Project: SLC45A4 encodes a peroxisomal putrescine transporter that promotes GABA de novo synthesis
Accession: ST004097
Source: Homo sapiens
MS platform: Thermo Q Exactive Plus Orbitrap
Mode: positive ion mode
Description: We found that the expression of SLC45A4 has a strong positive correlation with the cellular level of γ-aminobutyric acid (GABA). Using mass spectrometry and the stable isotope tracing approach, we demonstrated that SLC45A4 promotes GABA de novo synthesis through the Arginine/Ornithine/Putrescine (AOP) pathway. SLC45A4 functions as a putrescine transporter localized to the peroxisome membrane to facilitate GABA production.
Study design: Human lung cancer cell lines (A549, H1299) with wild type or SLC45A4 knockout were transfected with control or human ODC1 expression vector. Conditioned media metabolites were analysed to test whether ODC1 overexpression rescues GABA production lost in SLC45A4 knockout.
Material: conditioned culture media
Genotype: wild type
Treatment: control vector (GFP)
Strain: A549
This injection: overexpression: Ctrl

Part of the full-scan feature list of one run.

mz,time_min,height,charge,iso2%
258.110,7.96,9.8e4,-,-
190.993,7.99,4.7e4,-,-
437.291,8.01,5.3e4,-,-
226.034,8.02,5.2e4,-,-
338.108,8.02,4.7e4,-,-
217.106,8.03,9.6e4,-,-
366.139,8.03,4.6e4,-,-
269.016,8.06,1.4e5,-,-
182.123,8.09,1.5e5,-,-
247.034,8.09,8.8e4,-,-
204.106,8.10,5.6e4,-,-
165.097,8.12,3.9e4,-,-
264.060,8.13,7.0e4,-,-
205.147,8.14,4.0e4,-,-
138.030,8.18,4.7e4,-,-
160.062,8.21,4.1e4,-,-
107.967,8.21,1.2e5,-,-
232.023,8.21,5.6e4,-,-
252.189,8.21,4.7e4,-,-
195.114,8.24,7.9e4,-,-
182.978,8.24,2.1e5,-,-
393.265,8.24,5.0e4,-,-
241.116,8.26,4.3e4,-,-
284.080,8.26,4.0e4,-,-
197.968,8.27,6.5e4,-,-
540.330,8.29,6.6e4,-,-
680.442,8.29,4.7e4,-,-
481.317,8.29,4.3e4,-,-
172.058,8.31,7.5e4,-,-
562.845,8.33,3.9e4,-,-
650.396,8.33,5.7e4,-,-
606.871,8.33,4.3e4,-,-
672.409,8.34,4.2e4,-,-
180.049,8.34,4.1e4,-,-
268.176,8.35,3.9e4,-,-
205.033,8.36,6.5e4,-,-
217.106,8.36,1.2e5,-,-
628.383,8.36,6.0e4,-,-
430.265,8.36,4.9e4,-,-
261.131,8.36,4.5e4,-,-
177.038,8.37,8.4e4,-,-
562.343,8.37,8.1e4,-,-
606.370,8.37,8.0e4,-,-
518.317,8.39,7.1e4,-,-
584.356,8.39,6.1e4,-,-
185.165,8.39,4.5e4,-,-
446.260,8.39,3.9e4,-,-
451.288,8.40,3.8e4,-,-
323.197,8.40,3.8e4,-,-
564.359,8.43,4.2e4,-,-
319.039,8.44,9.5e4,-,-
220.044,8.44,5.9e4,-,-
202.994,8.44,4.7e4,-,-
496.304,8.45,4.5e4,-,-
226.165,8.45,4.3e4,-,-
224.128,8.47,1.8e5,-,-
318.264,8.47,4.4e4,-,-
228.983,8.51,5.1e4,-,-
142.948,8.52,5.3e4,-,-
309.217,8.52,4.4e4,-,-
275.110,8.52,3.8e4,-,-
119.086,8.53,4.4e4,-,-
280.954,8.53,4.0e4,-,-
451.288,8.53,3.9e4,-,-
200.034,8.53,3.8e4,-,-
134.118,8.54,4.6e4,-,-
160.181,8.54,3.9e4,-,-
446.260,8.54,3.9e4,-,-
147.162,8.55,6.8e4,-,-
94.066,8.56,4.0e4,-,-
166.051,8.59,4.0e4,-,-
195.114,8.59,7.0e4,-,-
317.209,8.60,5.0e4,-,-
115.123,8.60,6.0e4,-,-
72.082,8.61,4.6e4,-,-
157.050,8.61,4.1e4,-,-
119.086,8.62,5.2e4,-,-
176.997,8.62,4.4e4,-,-
186.995,8.63,7.3e4,-,-
167.049,8.63,5.9e4,-,-
247.004,8.63,4.2e4,-,-
144.928,8.65,7.6e4,-,-
241.050,8.65,1.2e5,-,-
217.107,8.65,1.0e5,-,-
262.982,8.65,7.8e4,-,-
168.946,8.65,4.9e4,-,-
180.978,8.65,4.4e4,-,-
163.983,8.65,3.9e4,-,-
100.051,8.66,5.7e4,-,-
157.975,8.66,4.0e4,-,-
206.078,8.66,3.9e4,-,-
184.889,8.67,8.5e4,-,-
158.137,8.69,1.8e5,-,-
628.383,8.69,4.5e4,-,-
123.081,8.70,4.4e4,-,-
540.330,8.70,4.1e4,-,-
208.118,8.71,5.0e4,-,-
89.048,8.71,4.3e4,-,-
178.059,8.73,8.1e4,-,-
96.056,8.73,5.4e4,-,-
